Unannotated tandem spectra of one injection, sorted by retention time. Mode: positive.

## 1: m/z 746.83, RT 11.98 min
693.34(4) 709.38(100) 710.38(32) 711.38(13) 746.84(5)

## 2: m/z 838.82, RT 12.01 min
108.95(8) 158.96(12) 226.95(100) 227.95(8) 228.95(7) 291.23(6) 292.96(7) 305.19(7) 362.93(23) 400.19(6) 430.92(29) 440.19(8) 498.89(8) 566.89(30) 585.42(7) 634.88(20) 702.86(19) 706.48(7) 722.56(7) 770.85(16) 838.55(7) 838.84(12)

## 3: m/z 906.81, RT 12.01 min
138.48(12) 167.76(9) 201.86(10) 216.93(9) 226.95(100) 227.95(17) 294.94(12) 362.92(26) 396.44(9) 430.91(37) 431.91(14) 498.90(14) 566.89(16) 575.26(9) 634.87(31) 702.86(11) 770.85(18) 797.66(12) 838.82(14) 903.56(12) 903.73(10) 904.58(14)

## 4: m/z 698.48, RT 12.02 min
81.81(10) 82.19(9) 158.60(9) 158.96(23) 223.70(8) 226.77(8) 226.95(100) 227.98(9) 263.15(11) 288.93(8) 297.04(8) 299.08(8) 311.29(17) 362.92(27) 430.91(75) 498.90(19) 528.83(8) 566.89(33) 634.86(8) 696.41(9) 696.65(24) 698.48(50)

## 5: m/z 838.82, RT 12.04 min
75.33(11) 82.25(9) 95.09(9) 147.12(9) 158.96(15) 226.95(100) 227.96(19) 270.99(10) 294.21(9) 294.94(13) 362.93(15) 379.17(9) 402.60(9) 430.91(20) 498.91(11) 566.89(36) 634.88(15) 634.97(10) 702.87(25) 703.86(12) 770.86(12) 838.82(14)

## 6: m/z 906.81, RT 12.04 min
158.96(14) 226.95(100) 227.95(8) 270.98(7) 362.93(25) 430.91(22) 447.89(8) 498.91(15) 502.37(7) 566.89(13) 592.26(7) 634.88(8) 702.87(18) 770.85(26) 771.33(8) 771.83(8) 771.87(9) 830.79(8) 903.57(15) 904.65(8) 906.74(8) 906.82(8)

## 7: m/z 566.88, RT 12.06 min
158.96(33) 182.79(5) 212.04(4) 226.95(100) 228.96(7) 268.30(8) 292.96(6) 294.94(23) 295.95(7) 362.93(75) 363.93(7) 430.92(63) 431.92(7) 467.54(7) 498.90(9) 522.56(9) 530.53(6) 562.83(4) 564.56(5) 564.61(18) 566.58(6) 566.63(15)

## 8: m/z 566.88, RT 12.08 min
86.18(9) 155.06(8) 158.97(37) 161.15(7) 212.12(8) 226.95(100) 282.32(9) 284.34(7) 294.94(24) 296.32(7) 296.94(7) 362.93(75) 363.92(12) 364.93(8) 430.91(45) 451.53(7) 455.46(8) 510.55(7) 520.57(9) 563.37(7) 564.61(17) 566.62(11)

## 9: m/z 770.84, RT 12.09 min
158.96(10) 184.91(7) 223.15(8) 226.95(100) 227.95(9) 243.95(7) 294.93(8) 360.96(7) 362.93(30) 363.33(8) 417.01(13) 430.91(47) 475.07(7) 497.88(7) 498.90(40) 566.89(7) 567.89(8) 634.87(13) 636.88(8) 702.87(9) 746.55(7) 770.71(7)

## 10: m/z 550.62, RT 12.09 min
158.97(14) 200.95(12) 226.95(18) 254.28(9) 268.85(10) 298.35(10) 299.32(11) 329.24(10) 492.57(10) 493.27(10) 508.55(29) 525.37(10) 538.81(13) 547.56(10) 548.34(9) 548.50(9) 548.57(14) 548.62(9) 550.43(12) 550.50(10) 550.63(100) 550.70(10)

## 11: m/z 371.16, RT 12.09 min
96.11(8) 106.85(11) 135.05(10) 232.60(8) 236.91(13) 246.13(8) 279.32(10) 288.98(14) 301.13(8) 301.17(8) 301.21(11) 305.13(9) 310.31(10) 314.34(10) 316.02(9) 327.16(10) 329.88(9) 333.94(10) 368.43(32) 369.16(9) 369.30(14) 371.16(100)

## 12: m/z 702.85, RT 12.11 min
151.06(9) 158.96(38) 211.59(8) 226.95(100) 228.96(8) 340.18(9) 362.92(29) 430.91(54) 431.92(26) 466.56(7) 495.27(9) 498.90(31) 551.31(8) 551.34(14) 566.90(23) 616.26(7) 639.39(10) 656.50(7) 663.45(26) 685.43(8) 698.99(8) 699.49(13)

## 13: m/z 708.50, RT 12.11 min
226.95(18) 299.02(7) 371.16(10) 383.14(9) 439.20(21) 440.20(14) 469.93(7) 495.26(94) 496.27(53) 551.33(53) 552.26(7) 552.33(24) 553.33(15) 607.39(21) 608.40(13) 663.45(75) 664.45(37) 665.46(8) 666.46(10) 667.47(7) 705.47(8) 708.51(100)

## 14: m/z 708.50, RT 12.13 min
226.95(9) 362.92(3) 383.14(3) 439.20(18) 440.21(4) 495.27(43) 496.27(33) 551.33(23) 552.33(8) 607.39(18) 608.39(3) 663.45(85) 664.45(39) 665.46(8) 666.47(3) 705.49(3) 708.51(100)

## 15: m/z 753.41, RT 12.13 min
54.64(4) 94.06(5) 226.95(5) 419.26(5) 430.91(5) 556.87(5) 634.89(4) 666.81(4) 685.43(100) 686.44(57) 687.43(8) 688.45(8) 693.34(4) 694.36(9) 709.38(48) 710.38(23) 710.47(4) 711.38(42) 712.38(14) 713.38(5) 751.51(4) 753.42(23)

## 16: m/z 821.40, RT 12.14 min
157.08(5) 157.17(5) 158.96(10) 160.08(4) 161.11(12) 162.11(4) 163.12(6) 164.15(5) 226.95(11) 362.92(5) 447.90(5) 456.84(7) 488.34(5) 498.87(4) 536.57(7) 551.33(6) 598.14(4) 634.89(4) 685.43(100) 686.44(33) 687.44(7) 818.57(5)

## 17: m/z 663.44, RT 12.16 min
170.15(2) 184.89(3) 226.95(10) 362.93(8) 375.75(2) 383.14(6) 384.15(2) 430.91(6) 439.20(16) 440.21(4) 441.21(2) 462.90(2) 495.27(35) 496.27(16) 497.27(3) 551.33(9) 552.33(5) 607.39(32) 608.39(15) 609.41(2) 661.43(2) 663.45(100)

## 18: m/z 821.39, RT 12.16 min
157.08(13) 159.10(5) 161.10(9) 162.13(5) 226.95(11) 243.94(5) 263.13(5) 294.01(5) 362.93(5) 430.93(7) 488.33(11) 489.35(5) 490.80(5) 685.43(100) 686.44(66) 687.44(11) 688.43(5) 761.03(6) 765.52(5) 784.21(5) 801.79(5) 821.60(5)

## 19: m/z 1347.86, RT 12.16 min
430.92(5) 685.43(100) 686.44(62) 687.44(17) 1347.87(12)

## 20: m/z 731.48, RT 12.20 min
226.95(4) 430.91(4) 685.43(6) 686.44(100) 687.44(65) 688.44(19) 689.44(5) 727.46(4) 727.49(4) 728.00(4)

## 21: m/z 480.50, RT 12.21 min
107.97(1) 140.96(1) 152.14(1) 158.97(2) 159.97(1) 228.23(2) 256.26(6) 257.27(2) 283.96(1) 284.29(2) 337.05(2) 353.17(2) 374.27(1) 383.74(1) 395.19(2) 412.16(2) 436.38(1) 474.74(1) 478.24(1) 478.54(2) 480.42(1) 480.51(100)

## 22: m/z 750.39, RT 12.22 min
109.10(8) 181.05(10) 226.95(18) 353.20(9) 407.10(8) 430.90(11) 683.69(8) 685.44(100) 686.44(46) 686.61(8) 709.38(100) 710.38(36) 711.38(62) 712.39(10) 725.51(9) 746.85(37) 746.91(8) 747.69(10) 747.85(19) 748.85(8) 750.39(11) 750.73(8)

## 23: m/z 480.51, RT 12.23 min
123.85(2) 186.19(2) 199.58(2) 227.85(2) 228.23(7) 256.26(13) 257.27(2) 262.46(3) 270.32(2) 284.30(2) 313.11(2) 340.36(3) 352.35(2) 366.69(3) 399.73(2) 435.16(2) 436.14(2) 443.30(2) 477.28(2) 478.53(2) 480.23(5) 480.51(100)

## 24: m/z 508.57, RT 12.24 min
226.95(8) 234.88(3) 242.94(3) 243.26(4) 254.14(4) 256.27(7) 281.28(4) 284.29(7) 293.15(3) 306.17(3) 313.17(4) 350.34(3) 371.15(4) 373.05(3) 415.11(4) 418.46(3) 437.26(3) 439.15(5) 451.68(3) 506.54(5) 508.44(4) 508.58(100)

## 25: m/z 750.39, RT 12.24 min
158.97(10) 191.04(8) 226.96(7) 292.87(8) 347.18(6) 362.93(10) 430.94(6) 443.28(6) 486.93(7) 615.58(6) 685.43(38) 686.43(21) 695.35(7) 707.81(6) 709.38(100) 710.38(39) 711.38(39) 712.38(24) 746.85(27) 747.85(44) 748.86(9) 750.40(8)

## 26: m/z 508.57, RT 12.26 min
55.74(4) 177.09(4) 228.24(4) 256.26(15) 256.30(5) 256.57(3) 263.12(3) 265.95(4) 284.29(5) 286.30(3) 371.16(4) 437.22(3) 468.62(3) 469.01(4) 469.35(3) 470.74(4) 505.53(4) 506.32(3) 506.56(5) 508.23(3) 508.34(5) 508.58(100)

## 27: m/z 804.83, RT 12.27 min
107.24(7) 122.96(7) 137.69(8) 146.12(100) 147.12(7) 158.96(21) 185.13(7) 203.07(7) 226.95(56) 227.96(7) 294.95(7) 362.93(16) 430.91(29) 498.90(9) 506.40(8) 566.89(10) 570.96(9) 634.88(15) 742.91(7) 760.75(11) 783.20(7) 802.70(14)

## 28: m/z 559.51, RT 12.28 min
69.77(5) 158.97(6) 216.92(6) 221.92(6) 226.95(6) 263.12(7) 270.92(9) 294.94(6) 363.94(6) 391.35(7) 421.02(6) 480.51(5) 516.53(6) 556.51(6) 556.55(5) 556.83(7) 557.09(12) 557.33(6) 557.50(6) 559.16(6) 559.52(100) 559.66(6)

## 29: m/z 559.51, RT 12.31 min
140.80(3) 158.96(7) 203.12(3) 216.92(4) 226.95(10) 282.31(3) 352.81(3) 362.93(4) 368.36(5) 423.19(3) 425.13(4) 485.43(3) 494.96(4) 503.52(3) 555.84(4) 556.36(3) 557.09(4) 557.33(4) 557.36(4) 557.54(3) 559.38(5) 559.52(100)

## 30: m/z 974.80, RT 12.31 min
158.97(25) 226.95(100) 294.79(8) 294.93(21) 362.93(37) 430.91(19) 455.32(8) 466.53(38) 467.54(14) 488.88(8) 494.57(23) 495.57(18) 498.90(9) 548.52(10) 566.89(14) 634.87(16) 702.87(32) 770.84(9) 806.06(9) 838.84(18) 972.76(9) 974.80(7)

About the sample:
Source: Cyanobacteria
MS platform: maXis
Preparation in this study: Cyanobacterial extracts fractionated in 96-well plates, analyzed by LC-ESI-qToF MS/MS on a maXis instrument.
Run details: method: LC-ESI-qToF MS/MS, maXis
Project: Cyanobacteria
MassIVE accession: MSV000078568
